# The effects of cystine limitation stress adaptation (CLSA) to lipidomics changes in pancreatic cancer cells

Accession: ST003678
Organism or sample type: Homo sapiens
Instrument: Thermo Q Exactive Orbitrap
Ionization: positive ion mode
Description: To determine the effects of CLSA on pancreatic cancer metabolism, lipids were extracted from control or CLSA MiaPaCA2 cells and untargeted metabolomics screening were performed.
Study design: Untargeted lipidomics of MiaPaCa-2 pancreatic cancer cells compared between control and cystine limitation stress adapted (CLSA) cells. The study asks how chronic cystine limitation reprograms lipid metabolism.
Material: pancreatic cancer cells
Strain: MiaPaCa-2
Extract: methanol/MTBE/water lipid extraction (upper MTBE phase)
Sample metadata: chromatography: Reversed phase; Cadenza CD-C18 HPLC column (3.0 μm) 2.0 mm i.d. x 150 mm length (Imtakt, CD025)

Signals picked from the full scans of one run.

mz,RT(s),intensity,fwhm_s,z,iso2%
295.1516,117,1.7e6,16,-,-
202.1074,117,1.6e6,12,-,-
287.2441,117,1.6e6,12,-,-
170.0662,117,1.6e6,12,-,-
171.1016,117,1.5e6,29,-,-
210.1699,117,1.5e6,15,-,-
271.1530,117,1.4e6,21,-,-
227.1279,117,1.3e6,16,-,-
329.1573,117,1.3e6,12,-,-
344.2066,117,1.3e6,25,-,-
283.1521,117,1.2e6,18,-,-
185.1175,117,1.1e6,28,-,-
257.1368,117,1.1e6,21,-,-
325.1622,117,1.1e6,12,-,-
213.1122,117,1.1e6,22,-,-
245.1375,117,1.1e6,21,-,-
199.1330,117,1.0e6,21,-,-
283.1160,117,1.0e6,21,-,-
155.1066,117,1.0e6,35,-,-
255.1208,117,1.0e6,24,-,-
237.1697,117,9.7e5,18,-,-
270.1698,117,9.0e5,21,-,-
253.1422,117,9.0e5,16,-,-
324.2016,117,8.7e5,33,-,-
228.1595,117,8.0e5,18,-,-
218.1751,117,7.9e5,19,-,-
280.1755,117,7.6e5,57,-,-
369.1885,117,7.6e5,12,-,-
285.1310,117,7.6e5,15,-,-
187.0966,117,6.6e5,52,-,-
165.0911,117,6.4e5,21,-,-
326.2536,121,5.4e6,12,-,-
290.1960,121,4.6e6,16,-,-
330.2273,121,4.5e6,29,1,-
288.2169,121,3.5e6,29,1,-
302.2325,121,3.2e6,25,-,-
274.2012,121,3.0e6,22,-,-
227.1641,121,3.0e6,12,-,-
318.2274,121,2.8e6,29,-,-
230.1751,121,2.7e6,22,-,-
260.1856,121,2.5e6,22,-,-
276.1805,121,2.5e6,19,-,-
244.1907,121,2.3e6,16,-,-
300.2166,121,2.3e6,22,-,-
290.2325,121,2.2e6,12,-,-
268.2117,121,2.1e6,12,-,-
320.2066,121,2.1e6,49,-,-
286.2012,121,2.1e6,19,-,-
328.2481,121,2.0e6,29,-,-
310.2223,121,2.0e6,19,-,-
286.1648,121,2.0e6,19,-,-
292.2117,121,1.8e6,16,-,-
262.2011,121,1.7e6,16,-,-
351.2139,121,1.7e6,12,-,-
213.1486,121,1.6e6,16,-,-
229.1434,121,1.5e6,16,-,-
209.1536,121,1.5e6,12,-,-
255.1590,121,1.5e6,32,-,-
171.1492,121,1.4e6,25,-,-
328.2117,121,1.4e6,32,-,-
342.2274,121,1.3e6,25,-,-
396.2469,121,1.3e6,13,-,-
308.2067,121,1.2e6,16,-,-
243.1591,121,1.1e6,16,-,-
181.1223,121,1.1e6,22,-,-
197.1173,121,1.1e6,12,-,-
225.1485,121,1.0e6,25,-,-
195.1380,121,1.0e6,22,-,-
314.1960,121,1.0e6,19,-,-
239.1641,121,9.4e5,30,-,-
368.2794,121,8.7e5,26,-,-
179.1067,121,8.1e5,28,-,-
169.1223,121,8.0e5,10,-,-
285.1692,121,7.9e5,30,-,-
294.1912,121,7.8e5,22,-,-
311.1842,121,7.5e5,22,-,-
310.2586,121,7.3e5,20,-,-
430.2802,121,6.8e5,32,-,-
235.1692,121,6.4e5,35,-,-
312.2532,121,6.4e5,25,-,-
243.1225,121,6.3e5,25,-,-
384.2377,121,6.3e5,21,-,-
338.2171,121,5.3e5,32,-,-
346.2587,124,4.9e6,19,-,-
261.1096,124,4.4e6,16,-,-
256.1543,124,4.4e6,13,-,-
374.2901,124,3.7e6,23,1,-
330.2637,124,3.3e6,25,-,-
344.2430,124,3.2e6,29,-,-
332.2430,124,3.2e6,29,-,-
163.1328,124,3.0e6,10,-,-
420.2016,124,3.0e6,16,-,-
312.2169,124,2.8e6,16,-,-
311.2214,124,2.7e6,16,-,-
326.2324,124,2.6e6,16,-,-
372.2743,124,2.3e6,35,-,-
228.1958,124,2.2e6,13,-,-
314.2324,124,2.1e6,32,-,-
334.2223,124,2.0e6,53,-,-
370.2588,124,1.9e6,22,-,-
